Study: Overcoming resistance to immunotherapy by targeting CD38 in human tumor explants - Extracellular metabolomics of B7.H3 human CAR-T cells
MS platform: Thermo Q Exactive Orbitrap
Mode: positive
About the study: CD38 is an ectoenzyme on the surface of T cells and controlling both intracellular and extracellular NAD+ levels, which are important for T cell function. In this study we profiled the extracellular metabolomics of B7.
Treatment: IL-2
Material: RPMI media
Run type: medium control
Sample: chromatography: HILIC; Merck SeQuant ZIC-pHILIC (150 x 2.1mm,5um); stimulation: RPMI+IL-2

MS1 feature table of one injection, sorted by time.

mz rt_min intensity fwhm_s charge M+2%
126.055 3.59 7.5e5 50 - -
227.055 3.59 2.4e5 18 - -
73.076 3.61 8.8e5 5 - -
169.050 3.61 8.0e5 18 - -
214.071 3.61 7.5e5 22 - -
100.039 3.61 3.2e5 37 - -
200.103 3.61 3.2e5 18 - -
233.077 3.61 2.5e5 13 - -
245.066 3.63 1.2e6 12 1 -
176.071 3.63 7.8e5 5 - -
328.120 3.63 3.8e5 12 - -
182.045 3.65 1.2e6 13 - -
138.019 3.65 6.6e5 12 - -
187.060 3.67 2.6e6 15 1 -
116.046 3.67 8.2e5 14 - -
95.060 3.67 7.5e5 16 - -
215.066 3.67 6.5e5 10 - -
73.040 3.67 6.1e5 12 - -
352.032 3.67 3.4e5 15 - -
248.077 3.67 2.5e5 12 - -
103.050 3.67 2.5e5 9 - -
145.072 3.69 2.7e6 10 - -
121.040 3.69 2.1e6 20 - -
139.050 3.69 1.6e6 19 - -
273.059 3.69 1.1e6 19 - -
384.129 3.69 8.7e5 36 - -
102.066 3.69 5.5e5 14 - -
376.143 3.69 4.9e5 27 - -
399.128 3.69 3.7e5 20 - -
215.054 3.69 2.9e5 15 - -
170.087 3.71 2.0e6 17 - -
171.078 3.71 1.6e6 7 - -
170.023 3.71 1.1e6 12 - -
195.081 3.71 1.1e6 16 - -
170.140 3.71 1.1e6 16 - -
135.064 3.71 1.1e6 15 - -
214.088 3.71 5.8e5 14 - -
118.065 3.73 5.4e5 22 - -
193.097 3.73 3.4e5 13 - -
106.065 3.73 3.2e5 19 - -
